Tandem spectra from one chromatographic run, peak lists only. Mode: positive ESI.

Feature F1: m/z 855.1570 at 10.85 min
peak(223.0653, 18); peak(241.1023, 7); peak(299.0565, 10); peak(302.0594, 7); peak(303.0286, 7); peak(356.0744, 13); peak(357.0740, 17); peak(359.0280, 8)
peak(375.0921, 7); peak(384.2582, 8); peak(401.8764, 7); peak(795.2059, 100); peak(796.2008, 41); peak(797.2005, 39); peak(798.2014, 25); peak(799.2026, 12)
peak(809.0034, 10); peak(809.9813, 9)

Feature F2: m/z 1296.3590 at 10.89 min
peak(225.0470, 27); peak(240.0939, 29); peak(297.0765, 28); peak(299.0611, 88); peak(300.0660, 23); peak(355.0750, 97); peak(356.0725, 74); peak(357.0681, 25)
peak(371.1007, 86); peak(372.0994, 23); peak(373.0783, 34); peak(373.1044, 39); peak(429.0912, 100); peak(430.0942, 25); peak(445.1220, 93); peak(446.1231, 39)
peak(447.1118, 25); peak(503.1045, 80)

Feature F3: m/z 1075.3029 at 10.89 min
peak(239.0941, 25); peak(299.0614, 24); peak(300.0709, 30); peak(333.0700, 12); peak(355.0695, 100); peak(356.0744, 30); peak(357.0677, 18); peak(359.0280, 24)
peak(360.0303, 23); peak(371.1047, 58); peak(372.1008, 20); peak(373.0980, 20); peak(429.0957, 35); peak(430.0907, 19); peak(431.0886, 16); peak(446.1202, 21)
peak(909.7750, 14); peak(910.7766, 13)

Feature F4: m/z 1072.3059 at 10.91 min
peak(223.0657, 18); peak(239.0921, 19); peak(281.0471, 13); peak(285.0142, 14); peak(297.0763, 10); peak(299.0597, 36); peak(300.0584, 14); peak(355.0692, 100)
peak(356.0718, 51); peak(357.0675, 23); peak(359.0281, 38); peak(371.1008, 70); peak(372.0994, 33); peak(373.0851, 15); peak(429.0924, 68); peak(430.0882, 32)
peak(445.1124, 12); peak(503.1070, 19)

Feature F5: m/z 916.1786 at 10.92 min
peak(223.0584, 55); peak(227.9937, 56); peak(241.0905, 64); peak(299.0578, 49); peak(345.9973, 46); peak(355.0769, 60); peak(357.0661, 100); peak(401.0022, 60)
peak(413.2140, 43); peak(415.0407, 65); peak(429.0783, 39); peak(474.9886, 41); peak(491.0374, 59); peak(494.0081, 45); peak(519.1191, 38); peak(567.5040, 55)
peak(610.9934, 39); peak(855.1997, 56)

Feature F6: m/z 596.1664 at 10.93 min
peak(225.0412, 11); peak(239.0934, 39); peak(240.0955, 25); peak(241.0902, 18); peak(267.0008, 42); peak(281.0500, 17); peak(285.0095, 50); peak(299.0589, 66)
peak(303.0201, 12); peak(310.3107, 22); peak(355.0680, 100); peak(356.0701, 17); peak(357.0676, 22); peak(400.9865, 31); peak(401.9829, 33); peak(402.9836, 12)
peak(418.9898, 33); peak(419.9924, 18)

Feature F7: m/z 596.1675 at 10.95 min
peak(221.0857, 11); peak(239.0952, 31); peak(266.9980, 16); peak(281.0483, 20); peak(285.0103, 100); peak(286.0133, 15); peak(287.0040, 19); peak(299.0596, 68)
peak(301.0685, 14); peak(303.0256, 35); peak(346.9775, 13); peak(355.0710, 95); peak(356.0716, 35); peak(357.0657, 31); peak(400.9835, 28); peak(401.9849, 23)
peak(415.0356, 31); peak(418.9911, 18)

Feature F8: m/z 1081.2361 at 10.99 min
peak(224.0629, 12); peak(225.0455, 11); peak(281.0458, 14); peak(299.0564, 10); peak(355.0711, 13); peak(357.0690, 13); peak(360.0171, 8); peak(372.0985, 11)
peak(373.1043, 10); peak(416.0409, 8); peak(429.0825, 9); peak(430.0886, 16); peak(431.0867, 25); peak(432.0927, 8); peak(505.1025, 10); peak(909.7994, 8)
peak(1079.2443, 100); peak(1081.2407, 89)

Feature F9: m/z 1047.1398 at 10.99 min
peak(327.0748, 8); peak(355.0684, 9); peak(358.0753, 7); peak(372.1049, 8); peak(550.0095, 8); peak(810.0048, 9); peak(818.9670, 10); peak(842.5855, 8)
peak(894.9697, 8); peak(923.0843, 8); peak(929.2281, 79); peak(929.3164, 11); peak(930.2276, 47); peak(931.2310, 100); peak(932.2281, 42); peak(933.2126, 12)
peak(935.2025, 8); peak(960.6187, 13)

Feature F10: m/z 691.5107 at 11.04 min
peak(187.0329, 10); peak(241.0845, 10); peak(324.1324, 13); peak(351.0378, 17); peak(388.7241, 13); peak(394.1943, 11); peak(435.2682, 13); peak(436.2820, 14)
peak(459.2310, 10); peak(491.3311, 36); peak(495.1541, 11); peak(495.4305, 10); peak(553.0953, 11); peak(577.3774, 12); peak(610.9284, 11); peak(651.2443, 13)
peak(689.4614, 14); peak(691.5048, 100)

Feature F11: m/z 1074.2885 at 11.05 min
peak(223.0638, 24); peak(225.0496, 10); peak(281.0510, 12); peak(299.0619, 32); peak(341.0157, 21); peak(355.0690, 100); peak(356.0718, 33); peak(357.0671, 27)
peak(359.0264, 16); peak(361.0372, 9); peak(371.0991, 28); peak(372.0998, 13); peak(373.0844, 19); peak(415.0363, 12); peak(429.0874, 69); peak(430.0909, 44)
peak(431.0834, 12); peak(445.1199, 12)

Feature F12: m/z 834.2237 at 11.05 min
peak(223.0662, 14); peak(226.0446, 12); peak(281.0496, 19); peak(299.0626, 34); peak(300.0649, 18); peak(305.0370, 10); peak(325.0193, 11); peak(341.0229, 19)
peak(355.0690, 100); peak(356.0683, 17); peak(357.0630, 22); peak(359.0255, 17); peak(371.0971, 22); peak(373.0775, 24); peak(429.0774, 12); peak(808.0205, 20)
peak(808.9966, 10); peak(831.5469, 15)

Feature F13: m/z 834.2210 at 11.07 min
peak(223.0653, 13); peak(224.0654, 12); peak(225.0367, 15); peak(228.0240, 12); peak(239.0972, 12); peak(281.0490, 12); peak(285.0063, 10); peak(299.0581, 25)
peak(355.0695, 100); peak(356.0692, 27); peak(360.0285, 18); peak(372.1022, 29); peak(429.0955, 23); peak(430.0832, 17); peak(431.0788, 14); peak(461.3883, 11)
peak(621.4189, 11); peak(807.9948, 20)

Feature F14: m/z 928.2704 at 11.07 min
peak(225.0428, 14); peak(266.9983, 14); peak(281.0511, 11); peak(285.0084, 18); peak(299.0623, 27); peak(300.0640, 19); peak(341.0195, 19); peak(355.0696, 100)
peak(356.0708, 36); peak(357.0708, 48); peak(359.0259, 61); peak(360.0266, 15); peak(361.0265, 17); peak(371.1006, 14); peak(372.1016, 10); peak(429.0873, 28)
peak(430.0854, 19); peak(431.0928, 20)

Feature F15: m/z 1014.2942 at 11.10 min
peak(223.0639, 15); peak(237.0796, 59); peak(285.0093, 26); peak(299.0605, 38); peak(300.0610, 20); peak(341.0203, 14); peak(355.0680, 100); peak(356.0667, 28)
peak(357.0685, 26); peak(358.0684, 21); peak(359.0302, 27); peak(360.0328, 13); peak(371.1019, 45); peak(372.0971, 15); peak(373.0959, 14); peak(429.0895, 44)
peak(430.0912, 31); peak(431.0894, 19)

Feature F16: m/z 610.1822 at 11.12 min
peak(221.0856, 20); peak(239.0953, 29); peak(266.9961, 13); peak(268.9846, 22); peak(281.0500, 15); peak(285.0080, 53); peak(286.0152, 13); peak(299.0585, 45)
peak(300.0652, 14); peak(303.0263, 8); peak(355.0695, 100); peak(356.0714, 43); peak(357.0664, 19); peak(400.9814, 15); peak(401.9883, 13); peak(415.0330, 20)
peak(418.9904, 23); peak(419.9997, 8)

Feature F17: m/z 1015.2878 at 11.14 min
peak(225.0449, 19); peak(237.0770, 94); peak(238.0784, 26); peak(299.0576, 56); peak(341.0170, 20); peak(355.0691, 100); peak(356.0764, 50); peak(357.0625, 28)
peak(359.0286, 52); peak(360.0428, 21); peak(371.0999, 56); peak(372.0978, 24); peak(417.0279, 20); peak(429.0869, 71); peak(430.0807, 31); peak(431.0820, 23)
peak(673.3994, 21); peak(896.9581, 19)

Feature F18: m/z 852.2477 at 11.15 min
peak(221.0989, 10); peak(223.0719, 24); peak(225.0419, 25); peak(281.0535, 10); peak(285.0134, 11); peak(299.0600, 62); peak(300.0683, 21); peak(301.0668, 12)
peak(321.9319, 10); peak(355.0681, 73); peak(359.0320, 63); peak(360.0286, 15); peak(371.1003, 20); peak(372.0984, 19); peak(429.0881, 28); peak(808.0061, 100)
peak(809.0077, 22); peak(810.0154, 15)

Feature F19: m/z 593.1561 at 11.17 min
peak(222.0982, 15); peak(239.0956, 42); peak(240.0919, 17); peak(267.0006, 25); peak(267.9963, 21); peak(268.9836, 28); peak(281.0525, 12); peak(283.0350, 28)
peak(285.0083, 100); peak(287.0086, 16); peak(299.0624, 27); peak(300.0630, 22); peak(301.0601, 19); peak(305.1376, 12); peak(355.0669, 58); peak(400.9864, 24)
peak(419.0005, 25); peak(420.0000, 12)

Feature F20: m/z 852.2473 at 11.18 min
peak(223.0667, 13); peak(238.0860, 11); peak(285.0091, 10); peak(299.0612, 19); peak(301.1820, 8); peak(329.1810, 9); peak(333.0165, 8); peak(355.0724, 42)
peak(356.0726, 17); peak(357.0638, 11); peak(359.0317, 13); peak(361.0278, 9); peak(372.0963, 9); peak(396.0123, 9); peak(429.0873, 15); peak(794.5290, 8)
peak(808.0097, 100); peak(809.0006, 17)

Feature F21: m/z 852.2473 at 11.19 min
peak(177.0372, 13); peak(223.0634, 21); peak(286.9886, 15); peak(297.0816, 15); peak(341.0211, 13); peak(355.0686, 100); peak(356.0697, 15); peak(357.0586, 14)
peak(359.0259, 27); peak(360.0221, 13); peak(361.0300, 13); peak(429.0891, 22); peak(430.0874, 13); peak(612.8995, 14); peak(687.5481, 14); peak(808.0002, 82)
peak(809.0053, 26); peak(809.0557, 11)

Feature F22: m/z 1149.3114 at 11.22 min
peak(223.0638, 14); peak(224.0615, 13); peak(281.0484, 12); peak(285.0146, 6); peak(297.0851, 9); peak(299.0622, 27); peak(355.0691, 100); peak(356.0695, 44)
peak(357.0665, 23); peak(359.0293, 16); peak(371.1017, 57); peak(372.1012, 20); peak(373.0968, 21); peak(429.0887, 53); peak(430.0942, 21); peak(431.0912, 27)
peak(432.0882, 8); peak(445.1224, 13)

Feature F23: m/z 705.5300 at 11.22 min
peak(211.0927, 18); peak(227.0884, 7); peak(238.0843, 7); peak(239.0959, 8); peak(249.1263, 7); peak(279.2684, 9); peak(300.0663, 13); peak(338.9837, 9)
peak(355.0772, 22); peak(358.0578, 7); peak(449.2889, 13); peak(505.3618, 7); peak(517.4626, 9); peak(601.4351, 7); peak(665.5539, 6); peak(702.5161, 7)
peak(703.4896, 6); peak(705.5246, 100)

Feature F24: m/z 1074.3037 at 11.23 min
peak(299.0584, 24); peak(337.1568, 10); peak(341.0119, 19); peak(343.0079, 11); peak(355.0708, 100); peak(356.0640, 21); peak(357.0735, 22); peak(359.0311, 26)
peak(360.0228, 14); peak(371.1133, 39); peak(372.1075, 21); peak(373.1003, 14); peak(415.0357, 20); peak(416.0465, 10); peak(429.0872, 52); peak(431.0822, 14)
peak(504.0934, 10); peak(520.9906, 8)

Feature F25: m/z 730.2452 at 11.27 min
peak(223.0656, 3); peak(225.0393, 1); peak(237.0799, 100); peak(238.0793, 21); peak(239.0780, 12); peak(240.0739, 2); peak(299.0605, 1); peak(300.0628, 1)
peak(311.0990, 6); peak(312.0979, 2); peak(355.0672, 2)

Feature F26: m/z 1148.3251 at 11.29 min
peak(225.0450, 26); peak(285.0060, 9); peak(297.0829, 15); peak(299.0586, 35); peak(355.0675, 100); peak(356.0661, 17); peak(356.0942, 15); peak(357.0649, 35)
peak(358.0809, 11); peak(359.0327, 39); peak(371.1016, 52); peak(372.0962, 12); peak(373.0995, 35); peak(415.0461, 12); peak(429.0895, 52); peak(430.0983, 14)
peak(445.1211, 17); peak(446.1219, 16)

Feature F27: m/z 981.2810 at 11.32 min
peak(221.0834, 22); peak(239.0966, 26); peak(281.0481, 24); peak(285.0122, 16); peak(295.0995, 20); peak(299.0620, 71); peak(300.0610, 18); peak(301.0598, 12)
peak(355.0694, 100); peak(356.0663, 30); peak(359.0280, 64); peak(360.0287, 20); peak(415.0341, 36); peak(416.0358, 14); peak(418.9962, 11); peak(429.0876, 62)
peak(430.0917, 31); peak(503.1096, 19)

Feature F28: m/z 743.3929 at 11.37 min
peak(248.0160, 8); peak(289.1646, 7); peak(314.7910, 6); peak(372.7385, 7); peak(389.0272, 6); peak(432.9941, 8); peak(436.9972, 8); peak(519.2631, 7)
peak(559.5180, 41); peak(560.5294, 7); peak(561.5273, 6); peak(567.4354, 16); peak(685.4349, 100); peak(686.4390, 54); peak(687.4357, 14); peak(691.5485, 7)
peak(698.0275, 7); peak(703.4394, 11)

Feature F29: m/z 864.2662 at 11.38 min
peak(223.0602, 15); peak(225.0444, 8); peak(237.0777, 54); peak(238.0834, 8); peak(281.0519, 13); peak(282.0489, 7); peak(285.0086, 10); peak(299.0587, 33)
peak(303.0225, 7); peak(355.0689, 100); peak(356.0717, 45); peak(357.0695, 10); peak(359.0266, 39); peak(371.1003, 22); peak(374.0812, 8); peak(415.0329, 11)
peak(429.0878, 33); peak(430.0904, 7)

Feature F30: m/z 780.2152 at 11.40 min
peak(223.0595, 24); peak(227.0401, 23); peak(285.0103, 53); peak(299.0637, 30); peak(300.0600, 23); peak(301.0597, 28); peak(341.0171, 19); peak(345.0115, 17)
peak(355.0689, 70); peak(356.0697, 70); peak(357.0673, 100); peak(358.0685, 33); peak(359.0294, 35); peak(359.0679, 26); peak(360.0296, 20); peak(361.0293, 47)
peak(375.0826, 17); peak(780.2041, 62)

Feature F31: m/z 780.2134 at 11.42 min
peak(223.0596, 24); peak(225.0423, 22); peak(281.0505, 20); peak(285.0084, 18); peak(299.0614, 18); peak(300.0622, 38); peak(301.0593, 42); peak(355.0672, 68)
peak(356.0707, 51); peak(357.0681, 100); peak(358.0736, 33); peak(359.0285, 44); peak(359.0607, 18); peak(360.0328, 29); peak(361.0224, 49); peak(374.0985, 22)
peak(431.0857, 29); peak(780.2048, 41)

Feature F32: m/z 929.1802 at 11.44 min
peak(191.0373, 2); peak(222.0936, 2); peak(226.0410, 2); peak(239.0092, 3); peak(299.0575, 7); peak(300.0664, 4); peak(341.0104, 3); peak(355.0679, 4)
peak(356.0752, 2); peak(357.0747, 3); peak(429.0882, 3); peak(813.3654, 2); peak(869.2217, 100); peak(870.2186, 82); peak(871.2232, 73); peak(872.2177, 28)
peak(873.2257, 13); peak(874.2217, 5)

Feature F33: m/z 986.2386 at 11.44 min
peak(240.0996, 24); peak(281.0522, 21); peak(299.0619, 86); peak(300.0626, 41); peak(301.0618, 30); peak(355.0718, 34); peak(356.0712, 45); peak(359.0283, 39)
peak(360.0298, 37); peak(361.0284, 26); peak(415.0352, 23); peak(429.0899, 39); peak(430.0789, 24); peak(431.0892, 42); peak(869.2247, 100); peak(870.2256, 77)
peak(871.2197, 75); peak(872.2177, 40)

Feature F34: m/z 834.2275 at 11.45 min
peak(223.0694, 12); peak(225.0406, 17); peak(239.0899, 14); peak(281.0535, 25); peak(285.0090, 37); peak(286.0073, 12); peak(299.0591, 29); peak(300.0628, 25)
peak(301.0590, 13); peak(341.0262, 16); peak(355.0725, 100); peak(356.0718, 37); peak(357.0647, 35); peak(361.0333, 13); peak(374.0820, 16); peak(415.0336, 13)
peak(417.0341, 12); peak(445.1194, 13)

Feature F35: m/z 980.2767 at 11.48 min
peak(221.0878, 31); peak(225.0436, 37); peak(239.0939, 52); peak(281.0525, 31); peak(299.0604, 94); peak(300.0614, 47); peak(341.0168, 31); peak(355.0701, 100)
peak(356.0704, 48); peak(359.0287, 58); peak(360.0232, 17); peak(415.0385, 49); peak(416.0424, 18); peak(429.0887, 80); peak(430.0877, 34); peak(431.0905, 28)
peak(503.1049, 40); peak(505.1098, 17)

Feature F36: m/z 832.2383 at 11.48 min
peak(225.0442, 16); peak(239.0924, 18); peak(281.0490, 25); peak(285.0108, 11); peak(299.0632, 54); peak(300.0658, 11); peak(301.0605, 13); peak(341.0216, 11)
peak(355.0690, 100); peak(356.0683, 28); peak(357.0661, 11); peak(358.0667, 8); peak(359.0317, 14); peak(361.0267, 9); peak(373.0819, 12); peak(415.0385, 17)
peak(416.0410, 10); peak(429.0820, 15)

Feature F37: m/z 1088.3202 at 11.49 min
peak(223.0701, 12); peak(237.0807, 53); peak(281.0487, 11); peak(299.0629, 32); peak(300.0628, 12); peak(311.1092, 11); peak(355.0689, 100); peak(356.0723, 38)
peak(357.0652, 35); peak(359.0304, 48); peak(361.0283, 12); peak(371.1011, 58); peak(372.0985, 11); peak(430.0867, 33); peak(431.0967, 15); peak(432.0932, 12)
peak(445.1218, 20); peak(503.1002, 14)

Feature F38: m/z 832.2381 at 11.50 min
peak(221.0849, 15); peak(225.0418, 10); peak(239.0952, 28); peak(240.1000, 9); peak(266.9920, 6); peak(281.0505, 17); peak(285.0119, 8); peak(299.0611, 53)
peak(300.0658, 16); peak(355.0692, 100); peak(356.0695, 18); peak(357.0709, 17); peak(359.0287, 18); peak(373.0802, 9); peak(415.0342, 23); peak(416.0349, 6)
peak(429.0868, 11); peak(489.0529, 6)

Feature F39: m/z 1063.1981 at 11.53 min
peak(240.0996, 2); peak(373.0947, 2); peak(415.0365, 2); peak(483.2278, 2); peak(541.1141, 5); peak(582.0916, 1); peak(616.0593, 2); peak(975.0381, 2)
peak(1003.2423, 100); peak(1004.2415, 94); peak(1004.5357, 1); peak(1004.8486, 1); peak(1005.2440, 72); peak(1005.4050, 2); peak(1006.2399, 51); peak(1007.2532, 21)
peak(1008.2403, 12); peak(1009.2214, 3)

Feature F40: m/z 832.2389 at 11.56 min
peak(221.0845, 14); peak(225.0416, 13); peak(239.0947, 26); peak(240.0965, 5); peak(281.0517, 10); peak(285.0076, 10); peak(299.0611, 45); peak(300.0608, 11)
peak(355.0691, 100); peak(356.0703, 29); peak(357.0651, 12); peak(359.0269, 24); peak(360.0291, 7); peak(373.0788, 8); peak(415.0356, 21); peak(416.0333, 8)
peak(418.9961, 6); peak(429.0863, 11)

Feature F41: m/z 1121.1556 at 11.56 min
peak(239.1023, 2); peak(376.0829, 2); peak(420.0045, 2); peak(503.1002, 2); peak(543.1188, 4); peak(669.9564, 2); peak(907.0695, 2); peak(997.1414, 3)
peak(1003.1119, 2); peak(1003.2426, 90); peak(1004.0404, 2); peak(1004.2404, 100); peak(1005.2465, 76); peak(1006.2420, 52); peak(1007.2378, 16); peak(1008.2455, 4)
peak(1009.2213, 2); peak(1118.1013, 2)

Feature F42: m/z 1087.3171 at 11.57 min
peak(226.0427, 8); peak(237.0777, 18); peak(239.0921, 11); peak(281.0485, 15); peak(311.0967, 8); peak(355.0682, 100); peak(356.0701, 25); peak(357.0701, 20)
peak(359.0258, 21); peak(371.1009, 29); peak(372.1002, 12); peak(373.0941, 12); peak(415.0292, 25); peak(429.0889, 18); peak(430.0899, 15); peak(431.0913, 20)
peak(445.1239, 20); peak(447.1148, 9)

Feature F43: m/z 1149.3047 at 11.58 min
peak(223.0625, 33); peak(224.0674, 17); peak(225.0596, 28); peak(299.0584, 62); peak(301.0606, 25); peak(355.0715, 100); peak(356.0688, 79); peak(357.0713, 31)
peak(359.0264, 30); peak(371.1005, 64); peak(373.0936, 19); peak(415.0317, 19); peak(429.0856, 99); peak(430.0906, 52); peak(431.0849, 40); peak(445.1160, 29)
peak(446.1160, 38); peak(1092.2834, 22)

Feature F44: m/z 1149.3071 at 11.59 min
peak(223.0654, 52); peak(224.0614, 13); peak(297.0833, 13); peak(299.0704, 54); peak(300.0582, 23); peak(355.0686, 100); peak(356.0683, 76); peak(357.0685, 34)
peak(359.0362, 29); peak(371.0984, 21); peak(372.1036, 23); peak(415.0392, 14); peak(429.0884, 29); peak(430.0854, 29); peak(431.0923, 39); peak(432.0835, 16)
peak(1091.3171, 13); peak(1092.2891, 14)

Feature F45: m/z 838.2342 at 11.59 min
peak(221.0840, 22); peak(239.0948, 61); peak(240.0953, 23); peak(241.0949, 18); peak(281.0464, 23); peak(299.0622, 78); peak(300.0627, 36); peak(301.0607, 35)
peak(302.0564, 20); peak(355.0695, 100); peak(356.0685, 94); peak(357.0701, 78); peak(358.0680, 39); peak(359.0267, 41); peak(361.0229, 29); peak(416.0380, 30)
peak(417.0316, 37); peak(431.0895, 40)

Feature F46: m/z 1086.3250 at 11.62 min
peak(225.0428, 19); peak(237.0776, 59); peak(268.9805, 25); peak(281.0500, 23); peak(299.0600, 60); peak(301.0556, 20); peak(355.0734, 100); peak(356.0656, 26)
peak(357.0640, 32); peak(358.0616, 33); peak(359.0311, 64); peak(371.1008, 48); peak(374.1027, 21); peak(429.0925, 50); peak(430.0971, 23); peak(431.0814, 26)
peak(447.1276, 20); peak(750.1105, 18)

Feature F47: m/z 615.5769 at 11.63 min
peak(223.0824, 5); peak(239.0920, 6); peak(266.9952, 5); peak(281.0533, 4); peak(287.0045, 11); peak(288.0084, 5); peak(289.9976, 4); peak(299.0633, 5)
peak(301.0611, 7); peak(304.0129, 5); peak(356.0661, 18); peak(357.0649, 10); peak(421.9938, 6); peak(463.0237, 5); peak(518.3907, 5); peak(558.2261, 5)
peak(560.5112, 9); peak(615.5786, 100)

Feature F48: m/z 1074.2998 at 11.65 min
peak(223.0637, 21); peak(239.0928, 31); peak(267.0094, 18); peak(281.0492, 17); peak(285.0139, 17); peak(299.0587, 49); peak(355.0688, 100); peak(356.0633, 35)
peak(357.0694, 51); peak(361.0215, 20); peak(371.1066, 44); peak(404.9758, 19); peak(429.0950, 40); peak(446.1160, 17); peak(549.0149, 16); peak(550.0225, 17)
peak(690.1631, 19); peak(872.5593, 20)

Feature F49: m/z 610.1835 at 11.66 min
peak(221.0822, 18); peak(239.0970, 48); peak(240.0969, 15); peak(241.0953, 11); peak(267.0017, 18); peak(281.0513, 17); peak(285.0098, 56); peak(299.0615, 53)
peak(300.0634, 21); peak(301.0607, 12); peak(303.0206, 23); peak(355.0702, 100); peak(356.0714, 29); peak(357.0654, 28); peak(358.0697, 15); peak(400.9839, 19)
peak(415.0313, 15); peak(418.9945, 18)

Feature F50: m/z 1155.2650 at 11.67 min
peak(225.0366, 9); peak(297.0724, 9); peak(299.0561, 11); peak(300.0646, 12); peak(355.0740, 20); peak(356.0702, 20); peak(357.0634, 11); peak(358.0696, 9)
peak(361.0313, 13); peak(371.1096, 11); peak(372.0974, 10); peak(429.1068, 12); peak(431.0756, 28); peak(490.0621, 10); peak(714.9906, 9); peak(1152.3242, 12)
peak(1153.2635, 91); peak(1155.2646, 100)

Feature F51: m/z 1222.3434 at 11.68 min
peak(281.0517, 20); peak(299.0600, 42); peak(300.0670, 17); peak(355.0642, 100); peak(356.0705, 36); peak(357.0652, 23); peak(359.0285, 41); peak(371.1009, 87)
peak(372.0970, 32); peak(373.0916, 18); peak(374.0977, 19); peak(429.0818, 75); peak(430.0901, 59); peak(431.0880, 19); peak(445.1143, 43); peak(446.1201, 35)
peak(447.1145, 16); peak(504.1077, 26)

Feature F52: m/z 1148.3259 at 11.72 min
peak(281.0478, 11); peak(297.0860, 12); peak(299.0590, 40); peak(300.0638, 14); peak(355.0694, 100); peak(356.0683, 44); peak(357.0641, 22); peak(359.0273, 32)
peak(360.0268, 11); peak(371.1007, 51); peak(372.1016, 26); peak(373.0858, 13); peak(415.0366, 9); peak(429.0899, 57); peak(430.0920, 15); peak(431.0872, 17)
peak(445.1206, 31); peak(503.1090, 14)

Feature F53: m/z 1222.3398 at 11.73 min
peak(281.0535, 28); peak(282.0570, 12); peak(299.0578, 27); peak(300.0612, 13); peak(355.0684, 100); peak(356.0694, 50); peak(357.0686, 23); peak(359.0323, 18)
peak(371.1013, 82); peak(372.1018, 20); peak(373.0884, 21); peak(429.0884, 56); peak(430.0900, 29); peak(431.0806, 23); peak(445.1238, 23); peak(446.1180, 22)
peak(503.1071, 11); peak(504.1103, 18)

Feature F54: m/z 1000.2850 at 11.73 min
peak(226.0440, 20); peak(281.0515, 21); peak(299.0598, 43); peak(300.0620, 20); peak(355.0689, 100); peak(359.0287, 54); peak(360.0313, 30); peak(361.0316, 25)
peak(371.0952, 43); peak(372.1023, 19); peak(373.0733, 19); peak(373.0948, 21); peak(429.0852, 73); peak(430.0941, 31); peak(431.0875, 38); peak(445.1308, 25)
peak(883.7476, 20); peak(978.5828, 19)

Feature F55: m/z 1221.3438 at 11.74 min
peak(239.0947, 17); peak(285.0084, 20); peak(299.0619, 37); peak(300.0642, 21); peak(355.0681, 100); peak(356.0701, 43); peak(357.0684, 30); peak(359.0274, 32)
peak(371.0975, 82); peak(372.1014, 50); peak(373.0915, 31); peak(415.0359, 19); peak(429.0858, 89); peak(430.0912, 41); peak(431.0836, 16); peak(445.1157, 68)
peak(446.1191, 17); peak(503.1072, 32)

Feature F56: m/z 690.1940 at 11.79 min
peak(225.0429, 28); peak(227.0377, 21); peak(239.0947, 26); peak(241.0942, 28); peak(299.0595, 20); peak(301.0599, 18); peak(342.0165, 24); peak(343.0160, 39)
peak(356.0709, 41); peak(357.0676, 38); peak(358.0661, 23); peak(359.0272, 53); peak(360.0287, 69); peak(361.0250, 100); peak(362.0275, 58); peak(363.0226, 26)
peak(431.0869, 21); peak(432.0880, 33)

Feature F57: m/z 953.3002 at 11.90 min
peak(223.0579, 4); peak(224.0733, 3); peak(225.0634, 3); peak(237.0781, 100); peak(238.0822, 18); peak(239.0798, 6); peak(240.0721, 4); peak(297.0749, 3)
peak(311.0941, 10); peak(312.1051, 5); peak(333.1286, 3); peak(385.1239, 4); peak(418.0818, 3); peak(427.0959, 4); peak(593.2416, 3); peak(714.5065, 4)
peak(755.5197, 6); peak(904.1368, 3)

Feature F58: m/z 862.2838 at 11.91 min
peak(221.0886, 8); peak(223.0688, 7); peak(225.0425, 6); peak(237.0773, 100); peak(238.0766, 22); peak(239.0757, 23); peak(282.0608, 9); peak(291.9773, 7)
peak(299.0613, 9); peak(311.0949, 11); peak(332.9544, 7); peak(355.0620, 8); peak(371.1279, 8); peak(587.5554, 7); peak(649.9662, 7); peak(672.9084, 8)
peak(803.6913, 10); peak(860.4552, 7)

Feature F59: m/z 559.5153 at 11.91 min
peak(203.0584, 13); peak(223.0648, 15); peak(226.0402, 17); peak(227.0426, 11); peak(275.1521, 12); peak(306.1799, 10); peak(356.0659, 8); peak(395.1879, 18)
peak(405.0957, 16); peak(505.0365, 9); peak(559.5169, 100)

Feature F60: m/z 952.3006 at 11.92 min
peak(221.1447, 5); peak(237.0773, 100); peak(238.0763, 22); peak(239.0708, 15); peak(311.0988, 9); peak(312.1045, 10); peak(332.8209, 6); peak(355.0600, 6)
peak(373.0629, 5); peak(394.0129, 5); peak(466.1617, 5); peak(645.4452, 4); peak(671.1461, 5); peak(681.0030, 4); peak(752.3535, 5); peak(799.9861, 5)
peak(873.5653, 6); peak(884.7606, 6)

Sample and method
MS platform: maXis
Method: C18 reversed phase, ESI, maXis Q-TOF
Run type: blank
Project: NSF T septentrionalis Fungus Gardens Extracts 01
